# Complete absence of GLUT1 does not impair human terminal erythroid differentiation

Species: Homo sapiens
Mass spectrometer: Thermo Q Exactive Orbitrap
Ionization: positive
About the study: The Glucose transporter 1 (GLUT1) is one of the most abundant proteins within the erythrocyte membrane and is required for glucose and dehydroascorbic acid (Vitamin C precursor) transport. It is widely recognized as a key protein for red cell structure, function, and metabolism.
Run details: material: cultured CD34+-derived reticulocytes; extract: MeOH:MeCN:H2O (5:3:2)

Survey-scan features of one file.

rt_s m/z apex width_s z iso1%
170 84.0451 1.8e4 22 - -
170 628.4980 1.4e4 5 - -
170 73.0723 1.2e4 19 - -
170 154.1337 1.1e4 46 - -
170 115.0868 1.0e4 6 - -
170 103.0870 9.5e3 4 - -
170 181.1445 8.2e3 19 - -
170 820.6190 8.2e3 18 - -
170 142.1105 8.0e3 68 - -
170 744.5877 6.5e3 7 - -
170 747.5706 6.0e3 5 - -
170 762.5032 7.5e4 19 1 48
170 540.4460 5.3e4 4 1 32
170 155.1289 4.7e4 21 - -
170 584.4721 2.8e4 4 1 41
170 399.1782 1.5e4 5 - -
170 79.0298 1.3e4 16 - -
170 589.4275 1.3e4 3 - -
170 112.0953 1.3e4 16 - -
170 192.1241 1.3e4 15 - -
170 167.0926 1.1e4 42 - -
170 142.0610 1.1e4 19 - -
170 123.0748 1.0e4 22 - -
170 207.0173 1.0e4 32 - -
170 97.0401 9.9e3 34 - -
170 127.1060 9.4e3 18 - -
170 176.1055 8.0e3 5 - -
170 127.0503 7.5e3 13 - -
170 150.0898 6.5e3 3 - -
170 127.1230 6.5e3 10 - -
170 297.2396 6.1e3 4 - -
170 137.0709 6.0e3 5 - -
170 171.0993 5.8e3 7 - -
171 496.4199 7.2e4 4 1 29
171 501.3754 4.2e4 4 1 34
171 776.5539 2.8e4 62 1 49
171 545.4015 2.0e4 4 - -
171 538.5183 1.4e4 8 - -
171 377.1962 1.2e4 5 - -
171 560.5007 1.2e4 8 - -
171 524.4509 1.1e4 3 - -
171 174.1276 1.0e4 89 - -
171 174.9532 7.9e3 5 - -
171 393.2971 7.3e3 10 - -
171 824.6499 7.3e3 9 - -
171 239.1486 6.9e3 3 - -
171 457.3491 1.2e5 5 1 30
171 413.3230 1.1e5 5 1 23
171 520.3389 8.3e4 6 1 30
171 452.3938 7.9e4 5 1 25
171 436.3989 3.4e4 5 1 32
171 542.3208 2.7e4 5 1 26
171 195.1226 2.2e4 5 - -
171 480.4249 1.6e4 4 - -
171 784.4862 1.5e4 13 1 51
171 512.4666 9.7e3 7 - -
171 98.0605 8.1e3 11 - -
171 133.0634 6.9e3 5 - -
172 408.3677 9.6e4 5 1 26
172 391.3410 3.0e4 4 1 29
172 421.2221 2.0e4 7 - -
172 862.5085 1.0e4 34 - -
172 99.0142 9.7e3 24 - -
172 369.2970 1.3e5 5 1 22
172 364.3414 5.0e4 5 1 24
172 151.0976 4.4e4 17 - -
172 392.3726 3.8e4 5 1 24
172 347.3150 2.1e4 5 - -
173 325.2708 5.5e4 5 - -
173 107.0706 1.1e4 4 - -
173 319.2837 1.0e4 5 - -
173 348.3467 1.5e4 4 - -
173 397.7239 6.4e3 4 - -
174 96.0687 4.0e4 15 - -
174 139.0737 2.2e4 3 - -
174 165.0770 1.9e4 14 - -
174 97.0640 1.2e4 16 - -
174 156.0767 1.1e4 16 - -
174 98.0479 1.1e4 19 - -
174 443.2045 1.1e4 7 - -
174 114.0665 1.0e4 33 - -
174 766.5364 9.9e4 23 1 47
174 465.2487 2.1e4 7 - -
174 94.0531 1.4e4 16 - -
174 726.5307 1.2e4 14 - -
174 315.1670 8.9e3 19 - -
174 153.0895 7.4e3 11 - -
174 380.3365 7.3e3 6 - -
175 377.3133 2.2e5 3 1 22
175 355.3313 2.0e5 3 1 22
175 400.3892 4.8e4 3 - -
175 393.3469 2.8e4 3 - -
175 270.2787 2.3e4 2 - -
175 415.3290 1.9e4 2 - -
175 512.4152 1.1e4 14 - -
175 424.3625 1.1e4 12 - -
175 385.2917 1.0e4 11 - -
175 159.9691 8.7e3 27 - -
175 111.0920 1.7e5 20 - -
175 112.0872 1.4e5 20 1 5
